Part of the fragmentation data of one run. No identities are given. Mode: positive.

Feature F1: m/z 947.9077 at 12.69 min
ProductMz|rel_int
381.382|0.056
383.398|0.056
647.641|0.814
929.892|0.128
947.904|1.000

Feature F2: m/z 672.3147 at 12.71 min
ProductMz|rel_int
133.066|0.396
145.067|0.361
147.079|0.364
159.083|0.324
181.085|0.231
251.103|0.408
532.890|0.396
655.611|0.439
672.306|1.000
672.325|0.333

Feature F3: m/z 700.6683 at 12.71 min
ProductMz|rel_int
384.326|0.386
386.339|0.068
401.350|0.288
665.594|1.000
683.608|0.341

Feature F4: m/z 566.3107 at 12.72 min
ProductMz|rel_int
107.050|0.366
121.065|0.424
133.066|0.480
145.067|0.620
147.079|0.417
163.074|1.000
282.273|0.437
310.302|0.440
310.321|0.403
325.145|0.394

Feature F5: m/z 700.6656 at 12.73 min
ProductMz|rel_int
355.300|0.061
384.324|0.374
386.337|0.092
400.353|0.062
401.352|0.325
665.594|1.000
683.610|0.322

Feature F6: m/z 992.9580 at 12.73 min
ProductMz|rel_int
647.644|0.521
929.885|0.095
947.905|1.000

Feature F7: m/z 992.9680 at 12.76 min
ProductMz|rel_int
645.632|0.046
647.642|0.539
929.883|0.043
929.914|0.050
947.910|1.000
992.961|0.042

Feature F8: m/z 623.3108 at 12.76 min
ProductMz|rel_int
133.065|0.012
195.039|0.029
361.327|0.020
395.180|0.063
564.449|0.050
564.484|0.037
588.522|0.051
605.579|0.039
605.607|0.078
623.303|1.000

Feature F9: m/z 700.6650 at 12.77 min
ProductMz|rel_int
384.326|0.355
386.342|0.063
400.360|0.053
401.351|0.289
665.592|1.000
683.612|0.326

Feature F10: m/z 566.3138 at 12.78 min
ProductMz|rel_int
107.050|0.588
133.068|0.602
145.065|0.425
147.083|0.428
163.077|1.000
177.094|0.593
237.150|0.331
309.151|0.324
395.192|0.702
498.205|0.548

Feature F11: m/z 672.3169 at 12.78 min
ProductMz|rel_int
105.068|0.050
107.049|0.224
119.052|0.070
133.065|0.258
147.079|0.039
163.074|0.216
177.091|0.043
207.102|0.046
654.604|0.577
672.315|1.000

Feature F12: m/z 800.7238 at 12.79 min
ProductMz|rel_int
100.114|0.066
384.324|0.230
401.345|0.193
401.372|0.109
665.596|1.000
683.610|0.111
701.582|0.109
701.621|0.484
701.665|0.050
800.729|0.219

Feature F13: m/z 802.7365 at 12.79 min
ProductMz|rel_int
102.129|0.942
384.326|0.384
401.349|0.533
665.600|0.403
667.615|0.389
681.664|0.212
701.605|0.705
702.639|0.307
703.616|0.215
802.730|1.000

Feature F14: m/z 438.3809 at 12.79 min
ProductMz|rel_int
91.056|0.508
105.069|0.284
107.050|0.373
133.061|0.188
133.071|0.242
145.064|0.126
163.076|0.578
181.087|0.110
223.104|0.104
353.138|1.000

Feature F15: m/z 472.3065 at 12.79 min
ProductMz|rel_int
83.087|0.120
100.114|1.000

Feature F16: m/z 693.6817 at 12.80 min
ProductMz|rel_int
381.408|0.075
411.430|0.078
564.501|0.351
609.269|0.143
675.651|0.484
675.678|1.000
676.511|0.134
693.672|0.288

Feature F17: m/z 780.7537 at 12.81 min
ProductMz|rel_int
364.354|0.067
381.376|0.096
381.390|0.090
591.510|0.046
645.627|1.000
646.623|0.083
663.625|0.196
681.647|0.943
723.595|0.249
723.646|0.044

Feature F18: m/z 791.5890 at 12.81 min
ProductMz|rel_int
283.017|0.090
509.497|0.077
666.597|0.113
666.624|0.049
684.597|0.174
702.641|0.101
723.593|1.000
723.646|0.061
774.405|0.085
791.595|0.139

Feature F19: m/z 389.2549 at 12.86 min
ProductMz|rel_int
105.071|0.093
116.968|0.556
133.065|0.237
147.078|0.098
163.074|0.111
195.034|0.892
305.262|0.135
347.313|0.144
373.189|0.174
389.252|1.000

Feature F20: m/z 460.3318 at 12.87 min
ProductMz|rel_int
80.055|0.067
94.066|0.129
213.105|0.168
255.140|0.132
255.157|0.159
297.198|0.342
339.233|0.274
339.265|0.137
381.292|1.000

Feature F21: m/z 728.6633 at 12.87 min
ProductMz|rel_int
384.325|0.297
386.342|1.000
401.360|0.322
403.371|0.493
647.638|0.674
665.610|0.586
669.622|0.465
669.651|0.661
683.665|0.470
728.674|0.281

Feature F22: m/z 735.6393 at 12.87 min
ProductMz|rel_int
382.334|0.072
384.314|0.036
418.353|0.057
622.638|0.023
682.594|0.097
718.607|0.124
718.631|0.124
735.643|1.000

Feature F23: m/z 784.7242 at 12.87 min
ProductMz|rel_int
100.115|0.219
386.342|0.392
401.349|0.240
403.383|0.420
667.606|1.000
685.604|0.391
685.626|0.261
724.592|0.241
735.686|0.216
784.730|0.307

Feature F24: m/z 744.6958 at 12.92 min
ProductMz|rel_int
355.299|0.065
384.326|0.379
386.343|0.271
401.352|0.174
403.369|0.163
665.580|0.082
667.606|1.000
685.617|0.451
744.696|0.197

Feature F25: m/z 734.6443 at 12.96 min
ProductMz|rel_int
384.324|0.301
401.352|0.229
417.345|0.219
663.570|0.377
663.601|0.201
681.590|1.000
699.612|0.193
703.624|0.271
717.334|0.294
717.603|0.854

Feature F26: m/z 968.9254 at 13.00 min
ProductMz|rel_int
384.323|0.186
385.329|0.115
401.351|0.213
402.354|0.148
665.595|0.415
666.597|1.000
667.608|0.055
668.615|0.080
684.607|0.110
950.867|0.231

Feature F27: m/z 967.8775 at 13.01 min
ProductMz|rel_int
384.326|0.211
401.351|0.229
665.591|1.000
667.611|0.068
683.608|0.122
949.861|0.245
967.872|0.914

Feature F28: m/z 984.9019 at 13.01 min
ProductMz|rel_int
384.325|0.181
401.350|0.247
665.592|0.914
666.600|0.133
667.610|0.057
683.600|0.126
949.852|0.178
967.870|1.000

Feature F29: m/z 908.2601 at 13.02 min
ProductMz|rel_int
221.086|0.068
341.024|0.060
355.068|0.159
429.088|0.182
430.079|0.169
431.075|0.074
575.517|0.094
593.512|0.111
651.419|0.050
908.252|1.000

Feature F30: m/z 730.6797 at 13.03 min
ProductMz|rel_int
384.327|0.370
386.338|0.372
401.351|0.240
403.363|0.201
667.608|1.000
685.590|0.075
685.624|0.344
694.618|0.078
695.631|0.115
730.687|0.118

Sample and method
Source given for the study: unidentified soil organisms
Mass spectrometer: TripleTOF 5600
Method: positive mode, TripleTOF 5600
Material: soil
Dataset: Nitrogen deposition soil samples
